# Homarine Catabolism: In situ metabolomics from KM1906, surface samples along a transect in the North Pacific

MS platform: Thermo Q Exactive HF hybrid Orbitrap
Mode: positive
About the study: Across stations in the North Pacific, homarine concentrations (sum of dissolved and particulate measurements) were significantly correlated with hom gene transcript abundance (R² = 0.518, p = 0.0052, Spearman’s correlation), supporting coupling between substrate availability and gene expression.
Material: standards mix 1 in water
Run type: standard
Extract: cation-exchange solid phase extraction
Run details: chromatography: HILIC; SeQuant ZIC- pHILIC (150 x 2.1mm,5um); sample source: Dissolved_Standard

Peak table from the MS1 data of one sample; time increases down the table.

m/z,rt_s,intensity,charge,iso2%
142.086,5,1.2e5,-,-
144.928,8,8.3e4,-,-
112.113,8,3.6e4,-,-
368.426,9,1.2e5,1,-
367.095,9,1.2e5,-,-
257.153,9,6.9e4,-,-
369.135,9,6.4e4,-,-
312.230,9,6.2e4,-,-
452.296,9,3.9e4,-,-
340.395,9,3.3e4,-,-
275.233,9,2.5e4,-,-
358.202,10,1.2e5,1,-
388.212,10,6.2e4,-,-
432.389,10,4.4e4,-,-
78.956,10,3.8e4,-,-
196.081,10,2.6e4,-,-
285.201,11,9.1e4,-,-
180.160,11,7.6e4,-,-
164.137,11,4.3e4,-,-
60.082,11,3.5e4,-,-
709.516,11,3.3e4,-,-
144.081,11,2.9e4,-,-
208.191,11,2.8e4,-,-
237.947,11,2.6e4,-,-
306.182,11,2.5e4,-,-
112.062,12,1.1e5,-,-
186.186,12,3.7e4,-,-
101.080,12,3.7e4,-,-
354.099,12,3.5e4,-,-
60.058,12,2.9e4,-,-
106.066,12,2.8e4,-,-
381.385,12,2.6e4,-,-
210.029,12,2.4e4,-,-
108.081,13,7.4e4,-,-
172.153,13,2.9e4,-,-
188.025,13,2.8e4,-,-
239.945,13,2.5e4,-,-
399.395,13,2.8e4,-,-
358.234,13,2.7e4,-,-
258.207,13,2.5e4,-,-
130.065,14,3.1e4,-,-
437.346,15,3.2e4,-,-
202.144,15,2.8e4,-,-
297.050,16,9.6e4,-,-
216.096,16,4.6e4,-,-
178.123,16,3.4e4,-,-
250.051,16,3.2e4,-,-
139.076,16,2.9e4,-,-
302.306,16,2.8e4,-,-
199.054,17,3.0e4,-,-
158.986,18,4.1e4,-,-
151.112,19,2.5e4,-,-
149.118,20,3.3e4,-,-
179.064,20,2.6e4,-,-
175.054,23,2.5e4,-,-
71.050,26,2.5e4,-,-
157.123,26,2.4e4,-,-
123.081,29,2.9e4,-,-
340.394,33,2.4e4,-,-
255.232,34,2.4e4,-,-
536.166,36,2.7e4,-,-
104.037,36,2.6e4,-,-
210.029,36,2.5e4,-,-
140.986,37,2.4e4,-,-
437.374,39,2.8e4,-,-
275.278,39,2.4e4,-,-
109.065,41,2.4e4,-,-
213.185,43,2.4e4,-,-
355.369,45,2.7e4,-,-
241.217,45,2.4e4,-,-
239.150,49,2.6e4,-,-
166.087,51,2.4e4,-,-
424.364,52,2.5e4,-,-
340.349,55,3.6e4,-,-
107.061,55,2.5e4,-,-
158.097,56,2.8e4,-,-
438.379,57,3.3e4,-,-
216.980,58,2.7e4,-,-
256.166,59,2.5e4,-,-
153.077,59,2.4e4,-,-
188.958,63,3.1e4,-,-
184.181,66,2.4e4,-,-
166.966,67,2.5e4,-,-
230.917,71,2.4e4,-,-
214.984,73,5.8e4,-,-
400.888,73,2.5e4,-,-
447.348,74,2.5e4,-,-
366.374,76,2.9e4,-,-
193.134,76,2.4e4,-,-
190.958,77,2.9e4,-,-
251.992,78,3.3e4,-,-
354.337,81,5.7e4,-,-
399.395,81,4.2e4,-,-
236.917,82,2.9e4,-,-
569.099,86,7.9e4,-,-
335.011,86,6.6e4,-,-
184.181,86,2.5e4,-,-
292.155,87,4.0e4,-,-
494.208,87,2.8e4,-,-
96.045,88,8.4e4,-,-
466.176,88,7.5e4,-,-
502.161,88,4.7e4,-,-
120.056,88,4.3e4,-,-
107.061,88,4.2e4,-,-
216.096,88,4.1e4,-,-
125.082,88,3.1e4,-,-
334.311,88,2.8e4,-,-
120.081,88,2.7e4,-,-
474.129,88,2.6e4,-,-
488.181,89,1.1e5,1,-
518.156,89,8.0e4,-,-
105.037,89,5.5e4,-,-
96.056,89,4.7e4,-,-
459.056,89,4.4e4,-,-
124.040,89,3.7e4,-,-
223.064,89,3.0e4,-,-
151.043,89,2.9e4,-,-
84.045,89,2.5e4,-,-
389.112,89,2.4e4,-,-
563.112,89,9.4e4,1,-
608.169,89,6.7e4,1,-
453.048,89,6.0e4,-,-
393.287,89,4.3e4,-,-
198.128,89,3.2e4,-,-
126.128,89,3.1e4,-,-
60.058,89,2.4e4,-,-
421.100,90,9.0e4,-,-
61.011,90,3.6e4,-,-
261.243,90,2.5e4,-,-
370.136,91,9.9e4,1,-
237.062,91,2.9e4,-,-
88.051,91,2.4e4,-,-
342.105,92,7.0e4,-,-
84.056,92,3.2e4,-,-
179.074,92,3.2e4,-,-
332.280,92,3.0e4,-,-
227.344,92,2.5e4,-,-
239.128,92,2.5e4,-,-
179.064,92,2.5e4,-,-
445.234,93,1.1e5,1,-
105.070,93,6.2e4,-,-
311.099,94,4.3e4,-,-
272.186,94,4.1e4,-,-
300.217,95,5.0e4,-,-
255.159,95,4.7e4,-,-
333.081,96,4.2e4,-,-
114.055,96,2.4e4,-,-
433.242,97,8.6e4,-,-
316.212,97,8.5e4,-,-
460.270,97,4.3e4,-,-
208.935,97,3.7e4,-,-
195.138,97,3.2e4,-,-
283.118,98,4.7e4,-,-
267.123,99,3.3e4,-,-
197.154,99,2.8e4,-,-
403.175,100,3.1e4,-,-
129.091,100,2.8e4,-,-
211.133,100,2.4e4,-,-
448.234,101,7.9e4,-,-
153.091,101,5.5e4,-,-
111.081,101,5.1e4,-,-
204.123,101,3.5e4,-,-
420.202,101,2.9e4,-,-
157.123,101,2.8e4,-,-
360.202,101,2.5e4,-,-
220.100,102,1.2e5,-,-
234.134,102,3.2e4,-,-
109.065,102,2.9e4,-,-
246.170,102,2.8e4,-,-
420.333,102,2.8e4,-,-
205.086,102,2.8e4,-,-
199.133,102,2.4e4,-,-
123.081,102,5.4e4,-,-
346.198,102,2.8e4,-,-
107.061,102,2.4e4,-,-
431.087,103,9.8e4,-,-
311.057,103,5.9e4,-,-
388.964,103,3.4e4,-,-
169.086,103,3.0e4,-,-
225.196,103,2.7e4,-,-
113.060,103,2.7e4,-,-
419.171,103,2.7e4,-,-
439.354,103,2.6e4,-,-
216.160,103,2.6e4,-,-
160.133,104,9.6e4,-,-
188.111,104,6.3e4,-,-
476.145,104,5.5e4,-,-
283.067,105,9.9e4,-,-
321.023,105,5.7e4,-,-
151.043,105,4.2e4,-,-
346.987,105,2.8e4,-,-
290.196,105,2.7e4,-,-
178.090,106,9.3e4,-,-
204.087,106,6.4e4,-,-
299.062,106,6.0e4,-,-
344.989,106,4.3e4,-,-
114.055,106,4.2e4,-,-
103.055,106,4.0e4,-,-
390.964,106,3.4e4,-,-
344.120,106,3.0e4,-,-
